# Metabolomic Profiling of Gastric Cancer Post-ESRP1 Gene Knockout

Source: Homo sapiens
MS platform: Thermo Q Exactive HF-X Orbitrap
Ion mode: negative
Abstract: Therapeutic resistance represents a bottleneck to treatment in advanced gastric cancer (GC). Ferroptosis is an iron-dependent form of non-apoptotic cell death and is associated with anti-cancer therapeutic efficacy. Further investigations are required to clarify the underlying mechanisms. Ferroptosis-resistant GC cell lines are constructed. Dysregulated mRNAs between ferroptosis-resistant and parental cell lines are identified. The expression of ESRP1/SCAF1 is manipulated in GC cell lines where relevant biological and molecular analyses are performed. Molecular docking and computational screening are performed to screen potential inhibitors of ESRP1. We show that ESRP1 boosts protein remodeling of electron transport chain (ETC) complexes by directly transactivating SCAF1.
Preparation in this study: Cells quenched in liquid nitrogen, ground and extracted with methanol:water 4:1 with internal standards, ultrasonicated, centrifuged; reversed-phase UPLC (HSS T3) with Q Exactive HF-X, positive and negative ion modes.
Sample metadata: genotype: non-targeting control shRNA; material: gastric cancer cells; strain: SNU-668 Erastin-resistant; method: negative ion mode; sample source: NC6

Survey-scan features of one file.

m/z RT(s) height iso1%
251.0470 24 3.4e5 -
208.9050 24 3.4e5 -
259.0785 25 2.3e6 12
352.9117 25 2.1e6 -
284.9245 25 1.7e6 -
408.9331 25 1.3e6 -
132.9225 25 1.2e6 -
102.9877 25 1.1e6 -
327.0657 25 1.0e6 -
354.9087 25 9.2e5 -
476.9201 25 8.2e5 -
286.9216 25 8.0e5 -
420.8991 25 7.6e5 -
131.9835 25 5.9e5 -
368.9990 25 5.4e5 -
410.9303 25 4.1e5 -
134.8641 25 3.5e5 -
116.9198 25 3.3e5 -
184.9153 25 3.0e5 -
430.9276 25 2.7e6 -
378.9145 25 2.6e6 17
498.9149 25 1.5e6 -
129.9748 25 1.2e6 -
374.9060 25 1.2e6 -
310.9273 25 1.2e6 21
349.0605 25 1.0e6 -
566.9023 25 9.9e5 -
338.9885 25 9.7e5 -
514.8886 25 9.4e5 -
446.9015 25 9.1e5 -
281.0730 25 8.4e5 -
463.0404 25 8.3e5 -
442.8932 25 7.6e5 -
242.9395 25 6.6e5 -
510.8805 25 4.8e5 -
526.8537 25 4.4e5 -
594.8424 25 4.2e5 -
394.8889 25 3.4e5 -
360.9708 25 3.4e5 -
462.8758 25 2.9e5 -
452.9222 25 3.9e6 -
468.8960 25 3.4e6 -
536.8833 25 2.7e6 -
520.9091 25 2.2e6 -
604.8707 25 1.6e6 -
552.8572 25 1.5e6 -
484.8699 25 1.3e6 -
588.8967 25 1.3e6 -
620.8447 25 1.2e6 -
416.8828 25 1.2e6 -
672.8580 25 8.8e5 -
417.0476 25 8.1e5 -
91.0194 25 4.7e5 -
433.0212 25 4.5e5 -
636.8193 25 3.6e5 -
501.0089 25 3.1e5 -
390.9011 25 3.8e6 -
145.0974 25 3.6e6 -
406.8749 25 2.8e6 -
474.8621 25 2.1e6 -
458.8882 25 1.8e6 -
196.9464 25 1.5e6 -
232.9318 25 1.4e6 -
348.8956 25 1.4e6 -
300.9193 25 1.2e6 -
333.0591 25 1.1e6 -
357.0202 25 9.4e5 -
259.0225 25 8.8e5 -
280.9083 25 8.4e5 -
228.9494 25 7.3e5 -
210.9495 25 7.1e5 -
199.0695 25 4.5e5 -
157.0110 25 4.5e5 -
568.8311 25 3.6e5 -
746.7930 25 2.8e5 -
284.9160 26 3.1e6 -
306.9190 26 2.7e6 -
300.9317 26 2.2e6 -
186.9384 26 2.1e6 -
380.8722 26 1.4e6 -
260.8923 26 1.1e6 -
288.8872 26 1.1e6 -
354.8616 26 1.1e6 -
352.9028 26 9.9e5 -
464.8331 26 9.7e5 -
390.8799 26 9.3e5 -
300.8901 26 8.7e5 -
308.9160 26 8.5e5 -
458.8676 26 7.9e5 -
448.8593 26 7.2e5 -
368.8767 26 6.7e5 -
286.8744 26 6.7e5 -
266.9054 26 5.2e5 -
207.9988 26 4.7e5 -
442.8733 26 4.4e5 -
474.8417 26 3.8e5 -
238.9315 26 3.9e6 -
180.9303 26 3.3e6 -
312.8850 26 2.9e6 -
260.8715 26 2.8e6 -
328.8588 26 2.6e6 -
246.8945 26 2.0e6 -
254.9057 26 1.8e6 -
396.8458 26 1.7e6 -
322.8930 26 1.7e6 -
314.8819 26 1.2e6 -
240.9286 26 1.2e6 -
290.9032 26 1.1e6 -
262.8688 26 9.0e5 -
203.0564 26 8.7e5 -
330.8560 26 8.3e5 -
344.8328 26 7.9e5 -
256.9028 26 7.7e5 -
324.8901 26 6.9e5 -
176.9095 26 6.2e5 -
448.8388 26 5.9e5 -
364.8776 26 5.8e5 -
358.8486 26 5.2e5 -
296.8689 26 4.8e5 -
222.9154 26 3.7e6 -
170.9436 26 3.0e6 -
228.9026 26 2.5e6 -
296.8902 26 2.0e6 -
318.8300 26 1.6e6 -
230.8997 26 1.6e6 -
244.8768 26 1.5e6 -
296.8481 26 1.3e6 -
238.8894 26 1.3e6 -
314.8613 26 1.3e6 -
302.8562 26 1.3e6 -
306.8769 26 1.2e6 -
224.9124 26 1.2e6 -
298.8872 26 1.2e6 -
280.8742 26 1.1e6 -
320.8270 26 1.1e6 -
304.8531 26 9.4e5 -
172.9406 26 8.7e5 -
470.7775 26 7.0e5 -
282.8712 26 6.6e5 -
372.7984 26 4.8e5 -
225.0613 27 3.8e6 -
234.8686 27 3.7e6 -
120.9267 27 2.5e6 -
236.8656 27 2.5e6 -
294.8036 27 2.3e6 -
250.8427 27 2.2e6 -
278.8297 27 2.2e6 -
220.8708 27 2.0e6 -
163.9903 27 2.0e6 -
218.8737 27 1.7e6 -
160.9147 27 1.6e6 -
179.0554 27 1.6e6 -
310.7983 27 1.5e6 -
252.8398 27 1.5e6 -
308.8013 27 1.5e6 -
212.0204 27 1.5e6 -
368.7565 27 1.4e6 -
292.8274 27 1.2e6 -
162.9118 27 1.2e6 -
384.7308 27 1.1e6 -
324.7749 27 7.4e5 -
312.7957 27 6.5e5 -
500.6477 27 6.3e5 -
444.6864 27 5.4e5 -
326.7721 27 5.4e5 -
440.6920 27 5.2e5 -
444.7342 27 3.9e5 -
176.0429 27 3.6e5 -
189.0042 27 3.8e6 -
286.7720 27 2.6e6 -
228.0639 27 2.4e6 -
266.8039 27 2.3e6 -
210.8418 27 2.2e6 -
270.7980 27 2.1e6 -
282.7777 27 2.1e6 -
300.7487 27 2.0e6 -
112.8949 27 1.9e6 -
226.8159 27 1.9e6 -
208.8448 27 1.5e6 -
294.8243 27 1.5e6 -
191.0013 27 1.5e6 -
302.7459 27 1.5e6 -
168.8569 27 1.4e6 -
224.8189 27 1.3e6 -
366.7596 27 1.2e6 -
74.0237 27 1.1e6 -
304.7906 27 1.1e6 -
426.7149 27 1.0e6 -
212.8390 27 1.0e6 -
442.6894 27 9.8e5 -
110.0714 27 9.7e5 -
288.7692 27 9.7e5 -
370.7538 27 8.9e5 -
302.7933 27 8.7e5 -
352.7823 27 8.5e5 -
360.7519 27 8.5e5 -
242.7900 27 8.5e5 -
228.8131 27 8.0e5 -
382.7338 27 7.5e5 -
358.7072 27 7.2e5 -
